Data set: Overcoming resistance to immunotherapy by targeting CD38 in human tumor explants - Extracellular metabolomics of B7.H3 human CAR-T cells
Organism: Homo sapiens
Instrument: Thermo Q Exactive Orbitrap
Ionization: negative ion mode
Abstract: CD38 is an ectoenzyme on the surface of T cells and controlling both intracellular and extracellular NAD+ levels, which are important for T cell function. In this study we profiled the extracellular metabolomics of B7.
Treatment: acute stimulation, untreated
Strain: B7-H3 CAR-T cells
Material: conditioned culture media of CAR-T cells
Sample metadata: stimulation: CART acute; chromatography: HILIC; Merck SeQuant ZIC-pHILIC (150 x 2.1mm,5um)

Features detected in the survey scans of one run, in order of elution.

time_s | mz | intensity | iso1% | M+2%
801 | 231.014 | 4.5e5 | 12 | -
807 | 117.019 | 3.4e5 | - | -
809 | 154.947 | 1.7e6 | - | -
809 | 265.056 | 4.5e5 | - | -
809 | 145.103 | 3.7e5 | - | -
811 | 320.062 | 4.2e5 | 17 | -
813 | 313.185 | 1.9e6 | 13 | -
813 | 185.090 | 8.5e5 | 7 | -
813 | 161.009 | 3.4e5 | - | -
813 | 291.055 | 2.9e5 | - | -
814 | 153.112 | 2.7e6 | - | -
814 | 347.025 | 2.6e6 | 15 | 5
814 | 96.969 | 1.7e6 | - | -
814 | 142.998 | 1.3e6 | 6 | -
814 | 124.988 | 6.0e5 | - | -
814 | 140.983 | 3.8e5 | - | -
815 | 258.920 | 6.8e5 | - | -
815 | 127.003 | 6.5e5 | - | -
815 | 131.035 | 6.1e5 | - | -
815 | 145.092 | 5.7e5 | - | -
818 | 232.924 | 1.2e6 | - | -
821 | 217.035 | 4.1e5 | - | -
821 | 233.030 | 3.2e5 | - | -
823 | 145.014 | 3.5e5 | - | -
825 | 127.003 | 2.0e6 | 5 | -
825 | 116.928 | 6.2e5 | - | -
826 | 341.192 | 6.5e5 | 14 | -
826 | 115.003 | 5.3e5 | - | -
827 | 235.078 | 5.3e5 | - | -
828 | 293.063 | 2.9e5 | - | -
829 | 391.179 | 5.3e5 | - | -
830 | 126.056 | 9.5e5 | - | -
832 | 113.024 | 1.2e6 | - | -
832 | 95.980 | 8.9e5 | - | -
833 | 76.970 | 1.1e6 | - | -
833 | 96.977 | 6.3e5 | - | -
834 | 143.035 | 6.6e5 | - | -
834 | 130.051 | 5.2e5 | - | -
837 | 173.043 | 4.0e5 | - | -
838 | 173.090 | 4.6e5 | - | -
840 | 173.096 | 2.1e6 | - | -
840 | 173.112 | 1.9e6 | - | -
840 | 173.093 | 6.3e5 | - | -
840 | 523.332 | 6.2e5 | - | -
840 | 173.164 | 4.7e5 | - | -
840 | 131.087 | 4.4e5 | - | -
840 | 131.086 | 4.3e5 | - | -
840 | 211.060 | 4.2e5 | - | -
841 | 178.059 | 1.4e6 | - | -
841 | 717.423 | 1.0e6 | 32 | -
841 | 91.022 | 5.7e5 | - | -
841 | 557.304 | 4.2e5 | - | -
841 | 209.081 | 3.3e5 | - | -
841 | 357.224 | 2.9e5 | - | -
842 | 869.554 | 1.1e6 | - | -
842 | 619.306 | 4.7e5 | - | -
843 | 183.112 | 2.8e6 | - | -
843 | 114.056 | 9.4e5 | - | -
843 | 251.094 | 4.7e5 | - | -
843 | 531.335 | 4.6e5 | - | -
843 | 271.080 | 4.1e5 | - | -
843 | 445.192 | 3.4e5 | - | -
844 | 169.098 | 5.1e5 | - | -
844 | 138.093 | 5.1e5 | - | -
844 | 132.079 | 4.8e5 | - | -
844 | 173.116 | 4.5e5 | - | -
845 | 131.078 | 4.2e5 | - | -
845 | 870.557 | 4.1e5 | - | -
845 | 383.192 | 3.5e5 | 41 | -
845 | 173.121 | 2.9e5 | - | -
847 | 347.069 | 4.1e5 | - | -
847 | 705.449 | 3.0e5 | - | -
848 | 370.202 | 7.4e5 | 16 | -
848 | 697.446 | 5.3e5 | - | -
848 | 173.044 | 3.9e5 | - | -
848 | 173.078 | 3.3e5 | - | -
849 | 154.062 | 7.9e5 | - | -
849 | 94.993 | 3.4e5 | - | -
850 | 891.535 | 5.2e5 | - | -
851 | 543.310 | 8.1e5 | - | -
853 | 145.062 | 5.6e5 | - | -
853 | 385.172 | 5.1e5 | - | -
853 | 164.056 | 3.9e5 | - | -
855 | 565.292 | 8.4e5 | 24 | -
858 | 173.957 | 1.0e6 | - | -
858 | 391.180 | 6.1e5 | - | -
860 | 154.947 | 3.0e6 | - | -
860 | 95.980 | 1.0e6 | - | -
860 | 96.977 | 6.3e5 | - | -
862 | 155.947 | 3.3e5 | - | -
862 | 233.924 | 2.9e5 | - | -
863 | 232.924 | 1.9e6 | - | -
863 | 130.087 | 9.6e5 | - | -
863 | 174.954 | 6.9e5 | - | -
863 | 235.078 | 6.5e5 | - | -
864 | 113.024 | 1.0e6 | - | -
864 | 94.993 | 3.7e5 | - | -
864 | 313.931 | 3.3e5 | - | -
864 | 235.953 | 3.0e5 | - | -
865 | 96.969 | 1.2e6 | - | -
